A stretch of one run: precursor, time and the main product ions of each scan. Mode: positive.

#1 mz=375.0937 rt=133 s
**high (over 40%)** 231.124	301.130	228.113	281.909	273.134	223.155	277.151
**mid (10 to 40%)** 284.102	235.119	251.151	211.144	230.149	349.199	330.192

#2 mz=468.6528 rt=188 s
**high (over 40%)** 217.138	415.224	346.181	415.729	233.128	414.208
**mid (10 to 40%)** 303.142	400.195	261.125	417.226	172.116	346.680	219.134	431.234

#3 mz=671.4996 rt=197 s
**high (over 40%)** 415.227
**mid (10 to 40%)** 415.728	364.153	314.171	381.898	416.230	346.139	631.296	384.228	458.253	457.238	627.368	541.284	329.185

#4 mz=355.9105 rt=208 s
**high (over 40%)** 296.136	314.145	239.113
**mid (10 to 40%)** 308.171	290.160	211.119	251.149	297.137	199.180	280.173	245.139	315.147	195.088
**low (up to 10%)** 193.109

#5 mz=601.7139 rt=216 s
**high (over 40%)** 233.164	499.259
**mid (10 to 40%)** 499.759	500.255	261.160	229.092	390.750	397.196	436.220	234.167	444.739	500.754	487.294	470.269

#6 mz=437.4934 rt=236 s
**high (over 40%)** 187.144	310.187	411.231	215.138	197.103	327.212	428.260
**mid (10 to 40%)** 282.191	272.156	325.225	197.128	290.161	262.155	328.216

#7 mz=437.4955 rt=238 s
**high (over 40%)** 326.706	327.206	244.129
**mid (10 to 40%)** 398.232	409.968	397.895	336.735	410.472	187.142	380.208	327.705
**low (up to 10%)** 287.114	419.922	404.229

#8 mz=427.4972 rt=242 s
**high (over 40%)** 215.139
**mid (10 to 40%)** 216.142	185.164
**low (up to 10%)** 413.730	328.221	213.159	245.128

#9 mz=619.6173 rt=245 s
**high (over 40%)** 393.177
**mid (10 to 40%)** 212.103	394.178	296.124	376.149
**low (up to 10%)** 279.097	330.143

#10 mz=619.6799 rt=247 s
**high (over 40%)** 393.177
**mid (10 to 40%)** 394.179	296.123	212.103	376.150
**low (up to 10%)** 279.098	330.144

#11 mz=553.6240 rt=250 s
**high (over 40%)** 229.155	440.249	325.187
**mid (10 to 40%)** 212.103	343.197	211.144	309.144	326.171	441.251	230.158
**low (up to 10%)** 536.306	183.149	308.159	267.134

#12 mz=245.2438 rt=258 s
**high (over 40%)** 217.133	154.074	172.112
**mid (10 to 40%)** 155.079	173.115	199.123	218.135	200.105	153.066

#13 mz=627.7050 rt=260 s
**high (over 40%)** 295.143	267.149
**mid (10 to 40%)** 333.176	296.147	228.134	494.275	451.232	394.212	268.151	522.270	375.200	334.179	304.166	321.158

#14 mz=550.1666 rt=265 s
**high (over 40%)** 457.768	458.268
**mid (10 to 40%)** 391.249	391.751	458.769	254.150	405.749	405.247	311.171	439.291
**low (up to 10%)** 287.171	400.256	538.333	382.242

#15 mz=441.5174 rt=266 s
**high (over 40%)** 326.207	229.154
**mid (10 to 40%)** 327.209	230.157	211.144	183.149	233.164
**low (up to 10%)** 212.145	329.148	328.212

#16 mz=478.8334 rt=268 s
**high (over 40%)** 449.212	423.744	352.159	474.248
**mid (10 to 40%)** 409.747	424.243	235.118	240.134	473.277	378.202	450.216	410.247	185.128	439.292

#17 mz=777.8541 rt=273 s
**high (over 40%)** 430.228
**mid (10 to 40%)** 431.231	254.149	543.311	601.333
**low (up to 10%)** 602.332	668.359	311.171	276.154	235.108	412.219	658.359	326.205	544.312

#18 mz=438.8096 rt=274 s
**high (over 40%)** 326.207	229.154
**mid (10 to 40%)** 211.144	183.149	327.210
**low (up to 10%)** 213.121	184.151	427.237	391.664	166.086	246.125	230.155	422.726

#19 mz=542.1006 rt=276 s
**high (over 40%)** 283.176	228.134	513.336
**mid (10 to 40%)** 396.259	200.139	231.168	514.340	398.202	183.113	284.178	343.160	211.107	457.205	393.211

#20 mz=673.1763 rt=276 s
**high (over 40%)** 277.085	227.103	259.074	226.154	196.061	326.171	633.335
**mid (10 to 40%)** 389.217	245.126	441.234	217.133	213.086	470.276	479.755

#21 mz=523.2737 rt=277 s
**high (over 40%)** 197.128	312.191	310.212
**mid (10 to 40%)** 213.159	169.133	185.165	313.194
**low (up to 10%)** 215.138	311.215	198.132	409.280	425.275	381.284	211.144

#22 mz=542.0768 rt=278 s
**high (over 40%)** 283.175	251.121	228.134	524.344
**mid (10 to 40%)** 279.114	346.180	513.337	396.259	203.117	380.191	341.216	398.200	296.194	200.139

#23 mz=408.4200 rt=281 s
**high (over 40%)** 243.134	279.170
**mid (10 to 40%)** 225.122	197.128	166.086	198.111	280.174	345.179	391.186	233.167	186.092	244.137
**low (up to 10%)** 232.096	249.161

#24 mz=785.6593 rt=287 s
**high (over 40%)** 329.181
**mid (10 to 40%)** 429.223	457.219	570.324	330.183	254.150
**low (up to 10%)** 710.358	439.287	571.327	458.219	358.149	526.280	430.223	515.264

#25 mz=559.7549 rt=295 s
**high (over 40%)** 360.190
**mid (10 to 40%)** 263.138	361.193
**low (up to 10%)** 264.140	362.199	195.112	328.188	244.127	261.144

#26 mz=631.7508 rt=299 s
**high (over 40%)** 457.768	235.107	458.269
**mid (10 to 40%)** 514.310	207.113	458.770	540.311	391.248	556.343	514.811	348.191	254.149
**low (up to 10%)** 236.110	311.171

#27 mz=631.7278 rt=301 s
**high (over 40%)** 457.768	540.308	235.108
**mid (10 to 40%)** 441.005	458.270	587.335	440.756	483.283	540.806	207.114	458.773	587.668	441.255	391.249

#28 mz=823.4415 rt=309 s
**high (over 40%)** 666.320	666.821
**mid (10 to 40%)** 231.116	667.320	229.154	203.121	667.820	344.199	330.202	729.356	533.237	685.681	577.301
**low (up to 10%)** 560.274

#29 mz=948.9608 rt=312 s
**high (over 40%)** 329.181	620.281	592.286
**mid (10 to 40%)** 621.283	593.286	873.424	515.259	521.212	330.184
**low (up to 10%)** 457.218	461.215	622.287	874.425	493.218

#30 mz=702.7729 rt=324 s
**high (over 40%)** 664.326	239.102	268.165	412.196	296.122	228.134	397.171	468.207	329.181
**mid (10 to 40%)** 384.203	182.081	226.119	536.281	665.331

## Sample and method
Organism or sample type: Sorangium cellulosum
Instrument: maXis 4G
Strain: So ceGT47
Medium: P medium
Extract: culture extract
Method: SPL-MS2
Project: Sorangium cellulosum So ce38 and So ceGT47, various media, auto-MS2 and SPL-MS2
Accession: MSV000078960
